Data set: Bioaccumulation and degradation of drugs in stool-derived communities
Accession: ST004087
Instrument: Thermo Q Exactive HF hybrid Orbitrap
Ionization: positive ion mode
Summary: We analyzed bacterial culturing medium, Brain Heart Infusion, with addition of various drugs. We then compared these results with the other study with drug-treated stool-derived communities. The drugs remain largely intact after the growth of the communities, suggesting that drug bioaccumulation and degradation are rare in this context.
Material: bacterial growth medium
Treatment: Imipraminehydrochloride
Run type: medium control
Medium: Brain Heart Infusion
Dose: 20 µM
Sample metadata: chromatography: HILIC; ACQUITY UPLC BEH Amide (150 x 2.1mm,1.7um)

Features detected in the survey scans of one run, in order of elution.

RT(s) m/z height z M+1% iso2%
145 405.2708 1.5e6 - - -
145 527.3194 1.2e6 - - -
145 635.3399 4.6e6 1 39 -
145 326.1478 4.3e6 - - -
145 292.1658 4.1e6 - - -
145 74.0969 1.4e6 - - -
145 64.0391 8.5e5 - - -
146 208.1810 4.4e6 - - -
146 600.2468 3.4e6 - - -
146 805.3918 2.4e6 1 67 -
146 673.2962 2.1e6 - - -
146 510.3290 2.0e6 - - -
146 300.1919 2.0e6 - - -
146 614.3062 1.7e6 - - -
146 389.2397 1.7e6 - - -
146 419.7267 1.5e6 2 48 -
146 243.1089 1.5e6 - - -
146 64.0381 1.4e6 - - -
146 392.2294 1.1e6 - - -
146 383.2294 1.1e6 - - -
146 366.2026 1.0e6 - - -
146 284.1970 9.4e5 - - -
146 81.1500 6.2e5 - - -
146 102.0553 4.3e6 - - -
146 747.3388 2.7e6 1 39 -
146 146.0813 2.2e6 - - -
146 518.2645 2.0e6 - - -
146 224.1395 1.9e6 - - -
146 450.2451 1.5e6 - - -
146 345.2137 1.3e6 - - -
146 100.0760 1.1e6 - - -
146 145.0972 1.0e6 - - -
146 166.0534 7.2e5 - - -
146 442.2664 7.0e5 - - -
146 150.5746 6.4e5 - - -
146 199.1079 5.0e5 - - -
146 316.1981 4.6e5 - - -
147 151.0580 3.4e6 - - -
147 276.1345 2.5e6 - - -
147 553.3349 2.2e6 - - -
147 417.2139 1.9e6 1 25 -
147 242.1136 1.7e6 - - -
147 61.0113 1.7e6 - - -
147 254.1613 1.4e6 - - -
147 554.3338 1.3e6 - - -
147 141.0821 1.3e6 - - -
147 151.0552 1.1e6 - - -
147 814.4561 1.1e6 - - -
147 157.1023 9.7e5 - - -
147 314.2076 9.3e5 - - -
147 231.1705 9.3e5 - - -
147 112.1033 9.0e5 - - -
147 148.0428 9.0e5 - - -
147 486.2925 8.7e5 - - -
147 736.4302 7.9e5 2 97 -
147 357.1771 7.9e5 - - -
147 352.1868 7.3e5 - - -
147 473.2978 6.9e5 - - -
147 171.1130 4.3e5 - - -
147 195.1607 2.7e6 - - -
147 796.3649 2.0e6 1 46 -
147 221.0922 1.8e6 - - -
147 126.1028 1.3e6 - - -
147 401.2874 1.3e6 - - -
147 306.1475 1.2e6 - - -
147 87.0267 1.2e6 - - -
147 241.1548 7.2e5 - - -
147 364.1888 6.5e5 - - -
147 382.2452 6.3e5 - - -
147 795.4250 6.3e5 - - -
147 741.3930 5.4e5 - - -
147 371.2408 4.4e5 - - -
147 329.1282 4.3e5 - - -
147 295.1769 4.0e5 - - -
147 205.0973 3.5e5 - - -
147 157.0973 1.6e6 - - -
147 359.2291 7.2e5 - - -
147 444.2819 5.5e5 - - -
147 375.2127 5.2e5 - - -
147 84.2664 4.6e5 - - -
147 185.0923 4.1e5 - - -
147 706.3229 3.9e5 - - -
147 272.1718 3.4e5 - - -
148 72.4882 2.4e6 - - -
148 274.1763 1.4e6 - - -
148 72.4895 1.4e6 - - -
148 84.0812 1.2e6 - - -
148 155.0815 1.2e6 - - -
148 163.0979 9.7e5 - - -
148 103.0869 8.0e5 - - -
148 163.1023 7.3e5 - - -
148 72.5997 6.7e5 - - -
148 263.1715 6.5e5 - - -
148 377.1923 6.0e5 - - -
148 447.2270 5.3e5 - - -
148 540.3087 4.4e5 - - -
148 72.6010 4.2e5 - - -
148 229.0932 4.2e5 - - -
148 229.1185 4.1e5 - - -
148 126.0551 3.8e5 - - -
148 244.1294 3.7e5 - - -
148 233.1128 3.3e5 - - -
148 378.2026 3.7e6 1 23 -
148 286.1763 3.5e6 1 14 -
148 411.2604 3.3e6 1 23 -
148 472.2768 1.8e6 1 24 -
148 330.2027 1.8e6 1 20 -
148 652.9049 1.8e6 - - -
148 86.0605 1.8e6 - - -
148 270.1562 1.6e6 - - -
148 357.2133 1.3e6 1 16 -
148 449.2399 1.2e6 - - -
148 429.2711 1.1e6 - - -
148 470.2977 1.0e6 1 27 -
148 289.1394 1.0e6 - - -
148 365.1923 9.9e5 - - -
148 698.4081 8.4e5 - - -
148 201.1235 7.7e5 - - -
148 158.0813 7.3e5 - - -
148 198.1237 6.7e5 - - -
148 130.0500 4.5e5 - - -
148 440.2503 4.3e5 - - -
148 350.1735 4.2e5 - - -
148 708.4297 4.0e5 - - -
148 294.1549 3.9e5 - - -
148 723.4400 3.9e5 - - -
148 176.0919 3.8e5 - - -
148 226.0823 3.8e5 - - -
148 316.1504 3.7e5 - - -
149 181.0972 2.5e6 1 14 -
149 130.0864 2.4e6 - - -
149 546.2926 1.7e6 1 31 -
149 780.3906 1.5e6 1 62 -
149 367.1502 1.4e6 - - -
149 245.1499 1.3e6 - - -
149 187.1078 1.3e6 - - -
149 373.2448 1.2e6 - - -
149 262.1188 1.1e6 - - -
149 415.2553 6.1e5 - - -
149 218.1024 6.1e5 - - -
149 302.2074 5.9e5 - - -
149 446.2612 5.7e5 - - -
149 147.0896 4.9e5 - - -
149 254.1137 4.8e5 - - -
149 484.2405 3.7e5 - - -
149 385.2084 3.6e5 - - -
149 226.1186 3.6e5 - - -
149 238.1075 3.4e5 - - -
149 659.3403 3.4e6 1 32 8
149 245.1609 1.8e6 1 10 -
149 245.1245 1.5e6 - - -
149 141.0660 1.1e6 - - -
149 122.0636 1.0e6 - - -
149 354.2001 1.0e6 - - -
149 310.1742 8.5e5 - - -
149 568.2745 7.3e5 - - -
149 620.2722 7.0e5 - - -
149 156.0769 6.1e5 - - -
149 105.0372 5.6e5 - - -
149 224.1758 5.4e5 - - -
149 471.2221 4.9e5 - - -
149 720.3911 3.8e5 - - -
149 251.1375 3.6e5 - - -
149 284.1006 3.3e5 - - -
150 225.1212 3.9e6 1 7 -
150 686.3991 2.7e6 1 35 8
150 551.3000 2.0e6 2 63 -
150 708.3809 1.6e6 1 37 -
150 681.3221 1.5e6 1 38 -
150 573.2817 1.3e6 2 73 -
150 328.1393 1.2e6 - - -
150 89.0714 1.1e6 - - -
150 562.2907 9.3e5 1 23 -
150 134.1127 8.3e5 - - -
150 183.1130 7.3e5 - - -
150 159.0766 3.6e5 - - -
150 104.1073 3.4e5 - - -
150 243.1341 1.8e6 - - -
150 247.1031 1.5e6 - - -
150 730.3625 1.3e6 - - -
150 607.2754 1.3e6 2 55 -
150 222.1213 8.8e5 - - -
150 181.0584 7.6e5 - - -
150 124.0871 1.3e6 - - -
150 525.2672 1.1e6 1 38 -
150 770.8507 8.6e5 - - -
150 641.2695 7.9e5 2 75 -
150 259.1031 7.3e5 - - -
150 245.0897 6.7e5 - - -
150 838.8385 6.1e5 - - -
150 383.0779 6.0e5 - - -
150 201.0870 5.0e5 - - -
150 798.3502 4.9e5 - - -
150 709.2566 4.7e5 - - -
150 675.2626 4.5e5 2 89 -
150 376.6758 3.6e5 - - -
150 300.9883 3.3e5 - - -
151 245.0510 3.5e6 1 8 -
151 313.0383 2.4e6 - - -
151 381.0259 1.7e6 - - -
151 315.0903 1.1e6 - - -
151 267.0718 7.6e5 - - -
151 165.0135 6.6e5 - - -
151 335.0592 5.4e5 - - -
151 449.0131 5.1e5 - - -
151 497.9949 5.1e5 - - -
151 327.0905 4.4e5 - - -
151 498.9015 4.7e6 1 9 -
151 362.0200 3.8e6 - - -
151 501.9876 3.5e6 1 12 -
151 126.1366 3.2e6 - - -
151 294.0326 2.4e6 1 10 -
151 569.9752 1.7e6 - - -
151 547.2491 1.6e6 1 28 -
151 634.8764 1.5e6 - - -
151 136.0758 1.3e6 - - -
151 637.9623 1.3e6 - - -
151 176.0659 1.2e6 - - -
151 165.0547 1.1e6 - - -
151 430.0075 1.1e6 - - -
151 132.0034 9.5e5 - - -
151 301.1106 8.9e5 - - -
151 369.0989 7.8e5 - - -
151 105.0426 7.4e5 - - -
151 705.9497 7.3e5 - - -
151 350.1212 7.1e5 - - -
151 505.0734 6.6e5 - - -
151 703.3035 6.5e5 1 32 -
151 236.1120 6.4e5 - - -
151 215.1269 6.3e5 - - -
151 569.2308 5.6e5 - - -
151 163.0474 3.9e5 - - -
151 517.0008 3.8e5 - - -
151 841.9236 3.2e5 - - -
152 87.0444 3.3e6 - - -
152 566.8890 2.5e6 1 12 -
152 185.1149 2.3e6 - - -
152 73.0846 2.0e6 - - -
152 702.8638 1.2e6 - - -
152 437.0862 1.1e6 - - -
152 170.1004 9.8e5 - - -
152 203.0767 5.3e5 - - -
152 773.9362 4.9e5 - - -
152 331.1688 3.5e5 - - -
152 236.0716 1.8e6 - - -
152 399.2352 9.8e5 - - -
152 376.1869 9.7e5 - - -
152 80.1314 7.1e5 - - -
152 206.0401 6.7e5 - - -
152 523.2115 5.5e5 - - -
152 274.0275 4.9e5 - - -
152 312.0405 3.2e5 - - -
152 301.0748 3.0e6 - - -
152 369.0623 1.5e6 - - -
152 216.0219 1.3e6 - - -
152 513.9516 1.1e6 - - -
152 313.0747 9.3e5 - - -
152 345.1011 8.3e5 - - -
152 263.0979 7.5e5 - - -
152 437.0495 6.8e5 - - -
152 431.9847 6.3e5 - - -
152 424.2174 6.1e5 - - -
152 218.1517 5.5e5 - - -
152 541.1680 5.1e5 - - -
152 284.0096 4.8e5 - - -
152 338.1188 4.2e5 - - -
152 300.1206 3.6e5 - - -
152 373.1592 3.3e5 - - -
153 148.0345 4.3e6 - - -
153 228.0219 3.7e6 - - -
153 377.9762 2.4e6 - - -
153 296.0095 2.0e6 - - -
153 499.1776 2.0e6 - - -
153 445.9636 1.8e6 - - -
153 180.0744 1.6e6 - - -
153 521.1598 9.8e5 - - -
153 209.0923 8.9e5 - - -
153 581.9389 6.4e5 - - -
153 363.9969 6.3e5 - - -
153 555.2453 6.2e5 - - -
153 467.1753 5.5e5 - - -
153 381.0621 5.4e5 - - -
153 394.1586 5.3e5 - - -
153 398.1275 4.9e5 - - -
153 416.1394 4.2e5 - - -
153 265.0595 4.2e5 - - -
153 648.2631 4.1e5 - - -
153 577.2267 4.0e5 - - -
153 351.9970 4.0e5 - - -
153 413.0884 3.9e5 - - -
153 372.1125 3.9e5 - - -
153 402.1242 3.9e5 - - -
153 304.1245 3.6e5 - - -
153 433.2423 2.1e6 - - -
153 497.2043 1.9e6 1 22 -
153 255.1317 1.3e6 - - -
153 277.1137 1.1e6 - - -
153 491.2503 1.1e6 - - -
153 330.1402 7.8e5 - - -
153 519.1861 7.4e5 - - -
153 461.0134 6.8e5 - - -
153 275.0617 6.6e5 - - -
153 340.1848 6.4e5 - - -
153 379.0469 5.7e5 - - -
153 513.2321 4.0e5 - - -
153 266.0750 3.8e5 - - -
153 252.0957 3.6e5 - - -
153 475.2225 3.1e6 1 24 -
153 227.1027 2.6e6 - - -
153 221.0955 2.3e6 - - -
153 311.0591 2.0e6 - - -
153 84.0812 1.6e6 - - -
153 225.0347 1.3e6 - - -
153 274.1763 1.2e6 - - -
153 318.2026 1.0e6 - - -
153 380.1429 1.0e6 - - -
153 372.1767 1.0e6 - - -
153 402.2346 9.2e5 - - -
153 186.0874 9.0e5 - - -
153 249.0847 8.9e5 - - -
153 536.2693 8.5e5 - - -
153 393.0258 8.1e5 - - -
153 412.2638 7.7e5 - - -
153 271.0402 7.3e5 - - -
153 523.2008 7.3e5 - - -
153 382.1957 7.2e5 - - -
153 374.2286 7.0e5 - - -
153 552.2158 6.6e5 - - -
153 338.1693 6.4e5 - - -
153 116.4219 6.3e5 - - -
153 299.0591 6.2e5 - - -
153 143.1180 6.2e5 - - -
153 375.1876 5.3e5 - - -
153 215.0404 5.0e5 - - -
153 324.0593 4.6e5 - - -
153 264.1081 4.4e5 - - -
153 528.3027 4.2e5 - - -
153 384.1121 4.1e5 - - -
153 525.2309 4.1e5 - - -
153 597.2890 3.7e5 - - -
153 387.1616 3.4e5 - - -
154 184.0945 3.9e6 1 7 -
154 69.0340 3.8e6 - - -
154 325.0385 3.1e6 - - -
154 247.0803 2.5e6 - - -
154 530.2337 2.3e6 1 23 -
154 303.0565 2.0e6 1 12 -
154 167.0815 1.8e6 - - -
154 358.1611 1.6e6 - - -
154 626.2797 1.6e6 1 39 -
154 360.2131 1.5e6 - - -
154 514.2873 1.4e6 - - -
154 316.1869 1.3e6 - - -
154 571.2724 1.2e6 - - -
154 445.1929 1.0e6 1 39 -
154 126.0220 1.0e6 - - -
154 296.1583 8.7e5 - - -
154 518.2457 8.3e5 - - -
154 593.2545 8.1e5 - - -
154 68.0500 7.9e5 - - -
154 348.1593 7.2e5 - - -
154 429.1983 6.4e5 - - -
154 358.1974 6.3e5 - - -
154 318.1486 4.9e5 - - -
154 344.1455 4.8e5 - - -
154 328.1504 4.5e5 - - -
154 440.1276 4.4e5 - - -
154 393.2109 4.0e5 - - -
154 280.0908 3.5e5 - - -
154 354.0773 3.2e6 - - -
154 205.0683 2.5e6 - - -
154 101.0601 2.4e6 - - -
154 100.0760 2.2e6 - - -
154 199.1078 2.2e6 - - -
154 272.1605 1.4e6 - - -
154 628.3299 1.3e6 - - -
154 501.2195 1.2e6 - - -
154 138.0526 1.1e6 - - -
154 231.0978 9.6e5 - - -
154 326.1694 8.0e5 - - -
154 153.0660 6.8e5 - - -
154 546.2594 6.0e5 - - -
154 389.2402 4.0e5 - - -
155 371.2290 2.6e6 1 16 -
155 229.1184 2.5e6 - - -
155 316.1368 2.4e6 - - -
155 327.1165 1.5e6 - - -
155 277.0897 1.2e6 - - -
155 365.1798 1.2e6 - - -
155 553.3345 1.1e6 - - -
155 499.2204 1.0e6 - - -
155 477.2378 9.0e5 - - -
155 575.3168 8.0e5 - - -
155 434.2457 5.8e5 - - -
155 80.0499 5.4e5 - - -
155 456.2566 5.1e5 - - -
155 139.0979 4.2e5 - - -
155 102.0917 3.6e5 - - -
155 225.0984 4.4e6 - - -
155 706.3747 4.3e6 1 34 -
